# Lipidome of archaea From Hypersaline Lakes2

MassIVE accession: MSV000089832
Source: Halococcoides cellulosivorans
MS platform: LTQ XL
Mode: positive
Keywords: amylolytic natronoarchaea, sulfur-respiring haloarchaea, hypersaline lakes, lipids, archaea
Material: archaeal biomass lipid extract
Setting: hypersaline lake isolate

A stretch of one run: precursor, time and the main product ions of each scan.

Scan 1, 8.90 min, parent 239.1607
[133.096] 999
[177.221] 309
[195.050] 133
[151.177] 95

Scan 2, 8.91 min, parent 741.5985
[723.611] 999
[705.663] 460
[687.667] 308
[724.625] 257
[581.451] 188
[225.268] 148
[563.534] 127
[706.708] 107
[529.431] 98
[683.600] 93

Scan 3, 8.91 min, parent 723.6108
[705.662] 999
[687.672] 332
[706.678] 229
[704.734] 139
[563.551] 125
[581.636] 108
[373.407] 80
[688.633] 76
[703.563] 75
[669.625] 69

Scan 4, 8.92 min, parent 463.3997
[239.193] 999
[133.132] 579
[357.288] 283
[313.305] 235
[177.164] 200
[419.374] 114
[221.264] 90
[240.213] 86
[269.282] 79
[375.435] 53

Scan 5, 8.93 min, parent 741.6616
[723.654] 999
[705.579] 531
[687.640] 334
[724.655] 322
[581.431] 247
[723.036] 226
[563.511] 168
[225.260] 164
[706.724] 139
[511.422] 124

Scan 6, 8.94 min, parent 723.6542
[705.533] 999
[687.698] 311
[706.651] 267
[511.497] 141
[563.609] 83
[225.138] 80
[704.002] 76
[581.471] 71
[688.757] 47
[549.348] 44

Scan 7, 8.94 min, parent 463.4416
[239.182] 999
[133.125] 668
[313.284] 264
[357.229] 246
[419.409] 112
[221.196] 101
[240.252] 91
[375.405] 71
[358.334] 54
[269.308] 49

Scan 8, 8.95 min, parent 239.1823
[133.099] 999
[177.125] 274
[195.216] 128
[221.281] 69
[151.150] 67
[134.133] 61
[178.220] 38

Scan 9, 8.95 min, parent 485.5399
[483.451] 999
[466.484] 779
[337.216] 647
[467.410] 575
[465.474] 461
[423.246] 432
[338.367] 250
[469.454] 205
[468.416] 193
[427.395] 188

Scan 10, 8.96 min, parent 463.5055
[239.155] 999
[357.237] 255
[313.311] 240
[177.116] 185
[221.209] 92
[419.402] 87
[240.249] 75
[375.328] 70
[358.272] 65
[151.079] 40

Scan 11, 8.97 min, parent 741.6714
[723.606] 999
[705.572] 572
[724.582] 310
[687.615] 302
[581.401] 225
[225.127] 149
[563.494] 140
[706.644] 132
[529.437] 101
[683.517] 90

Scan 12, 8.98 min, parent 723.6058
[705.696] 999
[687.640] 309
[706.753] 134
[511.434] 124
[563.624] 110
[373.401] 63
[581.356] 57
[688.750] 53
[669.458] 53
[704.761] 49

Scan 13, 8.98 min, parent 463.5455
[239.140] 999
[313.337] 284
[357.276] 252
[177.215] 223
[221.206] 95
[240.228] 94
[419.472] 79
[375.411] 75
[314.332] 44
[195.226] 41

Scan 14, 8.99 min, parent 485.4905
[483.426] 999
[337.313] 831
[466.431] 817
[467.433] 540
[423.159] 441
[465.420] 377
[424.293] 231
[338.283] 179
[469.492] 121
[255.059] 108

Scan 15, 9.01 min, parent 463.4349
[239.279] 999
[133.174] 545
[313.268] 272
[357.224] 252
[177.125] 206
[419.455] 104
[240.227] 88
[221.135] 60
[314.362] 50
[375.313] 48

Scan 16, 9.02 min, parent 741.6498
[723.555] 999
[705.625] 492
[687.622] 265
[724.679] 248
[581.450] 206
[225.244] 134
[563.489] 125
[706.608] 106
[511.376] 98
[545.583] 79

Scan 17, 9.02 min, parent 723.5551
[705.551] 999
[687.618] 340
[706.588] 230
[581.570] 92
[563.514] 90
[493.400] 87
[511.600] 82
[669.711] 62
[545.638] 54
[373.351] 47

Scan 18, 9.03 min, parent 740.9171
[723.551] 999
[705.688] 465
[687.631] 247
[581.453] 176
[225.238] 145
[563.593] 141
[721.569] 106
[529.556] 89
[683.667] 71
[511.479] 70

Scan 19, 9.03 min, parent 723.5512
[705.595] 999
[687.628] 423
[703.580] 135
[563.422] 113
[511.505] 112
[704.765] 96
[581.550] 78
[373.372] 60
[669.745] 55
[495.530] 39

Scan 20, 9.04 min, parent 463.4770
[239.163] 999
[133.091] 620
[357.212] 250
[313.239] 250
[177.145] 210
[419.302] 102
[240.138] 85
[221.227] 83
[375.312] 71
[151.111] 51

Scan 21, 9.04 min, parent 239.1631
[133.100] 999
[177.045] 225
[151.160] 105
[221.215] 88

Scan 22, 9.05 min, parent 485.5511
[483.470] 999
[337.308] 982
[466.556] 769
[467.506] 608
[423.166] 441
[468.422] 367
[465.470] 305
[469.294] 278
[424.233] 229
[425.319] 183

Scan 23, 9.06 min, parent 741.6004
[723.567] 999
[705.666] 454
[687.679] 290
[724.661] 228
[581.433] 177
[225.266] 139
[563.535] 115
[706.694] 94
[511.409] 79
[517.444] 78

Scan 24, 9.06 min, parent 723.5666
[705.649] 999
[687.720] 271
[706.583] 162
[563.581] 102
[581.488] 98
[511.410] 51
[225.268] 43
[495.507] 43
[373.337] 41
[209.233] 40

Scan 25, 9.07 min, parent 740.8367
[723.564] 999
[705.625] 460
[687.708] 247
[581.652] 169
[563.474] 126
[225.243] 119
[721.577] 91
[529.509] 85
[511.575] 79
[682.606] 76

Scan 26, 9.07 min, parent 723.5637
[705.608] 999
[687.719] 308
[581.579] 122
[703.734] 121
[563.508] 115
[704.997] 98
[493.379] 70
[511.538] 66
[669.855] 56
[567.703] 48

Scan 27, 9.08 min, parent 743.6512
[723.578] 999
[724.662] 597
[705.606] 484
[687.724] 304
[706.691] 300
[581.474] 198
[225.194] 165
[688.682] 147
[563.355] 114
[529.414] 112

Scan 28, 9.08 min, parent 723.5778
[705.585] 999
[706.623] 457
[687.637] 390
[688.657] 188
[563.493] 102
[581.570] 91
[549.597] 59
[564.426] 58
[511.547] 58
[545.552] 51

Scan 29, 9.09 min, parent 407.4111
[360.422] 999
[361.491] 226
[405.525] 30

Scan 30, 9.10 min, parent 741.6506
[723.578] 999
[705.600] 464
[687.627] 262
[724.662] 215
[581.461] 203
[563.480] 135
[225.242] 135
[683.602] 106
[706.672] 96
[529.382] 87

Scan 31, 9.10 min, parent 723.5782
[705.586] 999
[687.689] 332
[706.746] 137
[563.497] 95
[688.636] 73
[581.512] 73
[545.690] 68
[511.345] 68
[549.504] 51
[704.480] 48

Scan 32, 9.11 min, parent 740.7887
[723.599] 999
[705.586] 473
[687.664] 258
[581.492] 195
[563.448] 137
[225.276] 117
[721.508] 106
[493.487] 80
[511.475] 79
[517.521] 74

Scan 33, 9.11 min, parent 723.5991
[705.753] 999
[687.794] 305
[563.550] 119
[703.632] 114
[581.653] 74
[567.511] 56
[704.662] 52
[669.880] 44
[545.579] 40
[513.494] 37

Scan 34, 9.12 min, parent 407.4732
[360.370] 999
[361.353] 253

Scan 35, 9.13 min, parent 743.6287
[723.661] 999
[724.646] 559
[705.659] 506
[706.580] 291
[687.661] 251
[581.523] 237
[225.284] 156
[688.614] 148
[563.559] 132
[683.447] 117

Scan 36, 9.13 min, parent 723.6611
[705.623] 999
[706.722] 414
[687.677] 349
[563.588] 112
[581.576] 109
[688.697] 107
[511.543] 90
[493.440] 70
[513.574] 67
[567.545] 50

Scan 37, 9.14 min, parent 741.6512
[723.659] 999
[705.723] 466
[724.734] 268
[687.613] 264
[581.512] 217
[563.590] 152
[706.762] 100
[511.543] 97
[739.478] 96
[682.489] 95

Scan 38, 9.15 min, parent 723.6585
[705.591] 999
[687.580] 350
[706.641] 174
[581.499] 110
[563.571] 99
[511.662] 79
[688.608] 70
[225.161] 70
[493.439] 62
[549.638] 58

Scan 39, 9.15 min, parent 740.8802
[723.720] 999
[705.638] 588
[687.593] 324
[581.519] 220
[563.599] 138
[529.472] 114
[225.227] 110
[721.637] 105
[682.585] 96
[511.593] 95

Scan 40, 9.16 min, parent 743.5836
[723.657] 999
[724.647] 518
[705.656] 498
[706.655] 284
[687.728] 233
[581.483] 194
[225.280] 169
[688.615] 140
[725.672] 137
[563.445] 132

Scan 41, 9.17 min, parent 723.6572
[705.639] 999
[706.727] 533
[687.727] 319
[563.485] 203
[688.820] 153
[511.464] 96
[581.653] 79
[670.567] 59
[545.455] 54
[493.446] 50

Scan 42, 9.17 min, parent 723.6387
[705.576] 999
[706.602] 415
[687.619] 340
[563.505] 200
[704.396] 132
[688.740] 109
[581.602] 109
[511.565] 106
[665.539] 87
[669.638] 70

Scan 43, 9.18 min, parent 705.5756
[687.642] 999
[688.650] 223
[686.572] 205
[672.614] 155
[458.416] 145
[563.530] 124
[545.549] 94
[457.376] 89
[669.760] 79
[443.354] 75

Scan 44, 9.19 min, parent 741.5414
[723.637] 999
[705.587] 523
[687.630] 263
[724.627] 231
[581.506] 213
[225.163] 155
[739.605] 138
[563.511] 136
[722.990] 133
[706.704] 122

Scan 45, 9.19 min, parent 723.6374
[705.586] 999
[687.648] 330
[706.809] 133
[563.514] 77
[688.618] 66
[581.636] 57
[549.570] 53
[511.533] 51
[703.570] 48
[493.364] 48

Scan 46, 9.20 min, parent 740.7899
[723.576] 999
[705.628] 416
[687.731] 270
[581.490] 154
[225.247] 111
[563.549] 107
[682.527] 98
[721.586] 88
[493.594] 83
[529.444] 76

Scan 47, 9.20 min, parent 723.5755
[705.496] 999
[687.663] 342
[703.521] 159
[563.604] 126
[511.523] 87
[669.612] 62
[706.556] 54
[581.553] 51
[225.238] 44
[567.726] 36

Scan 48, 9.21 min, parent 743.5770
[723.607] 999
[724.669] 514
[705.691] 485
[706.677] 270
[687.613] 251
[581.473] 243
[225.279] 159
[563.518] 139
[688.555] 132
[725.663] 129

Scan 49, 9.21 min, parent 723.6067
[705.625] 999
[706.750] 534
[687.714] 489
[563.494] 198
[688.721] 160
[581.549] 141
[669.640] 112
[511.158] 106
[567.634] 87
[225.238] 58

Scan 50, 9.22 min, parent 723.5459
[705.650] 999
[687.616] 418
[706.626] 328
[563.477] 221
[704.657] 174
[581.482] 140
[511.351] 136
[688.555] 122
[669.609] 82
[225.202] 80

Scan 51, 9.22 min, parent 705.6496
[687.651] 999
[688.731] 299
[669.775] 161
[563.420] 127
[672.493] 117
[686.459] 112
[545.635] 94
[493.498] 70
[613.682] 69
[549.602] 68

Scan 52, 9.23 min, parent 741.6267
[723.560] 999
[705.520] 535
[687.617] 302
[581.494] 232
[724.605] 232
[739.539] 142
[683.628] 139
[225.265] 136
[706.731] 126
[563.457] 114

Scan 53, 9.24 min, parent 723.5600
[705.620] 999
[687.563] 339
[706.637] 165
[563.413] 135
[581.549] 128
[688.631] 105
[669.684] 67
[567.455] 55
[493.464] 53
[511.439] 48

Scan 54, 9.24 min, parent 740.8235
[723.610] 999
[705.598] 479
[687.605] 289
[581.641] 170
[563.531] 154
[225.251] 122
[682.516] 117
[721.604] 114
[511.507] 96
[529.497] 89

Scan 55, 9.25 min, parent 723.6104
[705.706] 999
[687.542] 423
[705.063] 312
[703.496] 178
[581.531] 157
[563.652] 122
[511.389] 69
[493.500] 67
[669.631] 56
[663.885] 47

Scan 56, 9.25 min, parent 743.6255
[723.637] 999
[724.714] 590
[705.702] 410
[706.652] 278
[687.625] 217
[225.256] 201
[581.526] 196
[688.595] 158
[563.588] 125
[725.636] 111

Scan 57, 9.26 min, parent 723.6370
[705.681] 999
[706.718] 501
[687.680] 293
[688.580] 150
[563.560] 125
[511.372] 89
[581.498] 66
[549.512] 58
[493.555] 55
[225.260] 55

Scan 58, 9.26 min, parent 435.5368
[239.159] 999
[285.334] 265
[329.235] 263
[240.289] 121
[391.458] 90
[221.174] 80
[330.330] 61
[388.447] 57
[347.398] 51
[151.114] 44

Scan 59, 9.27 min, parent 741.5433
[723.680] 999
[705.534] 637
[687.707] 325
[724.713] 268
[581.506] 260
[723.061] 195
[739.600] 194
[563.559] 185
[706.626] 121
[682.766] 120

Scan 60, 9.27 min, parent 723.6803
[705.612] 999
[687.640] 259
[706.591] 196
[563.572] 97
[581.544] 82
[688.569] 62
[511.472] 60
[703.812] 55
[545.640] 51
[531.366] 36
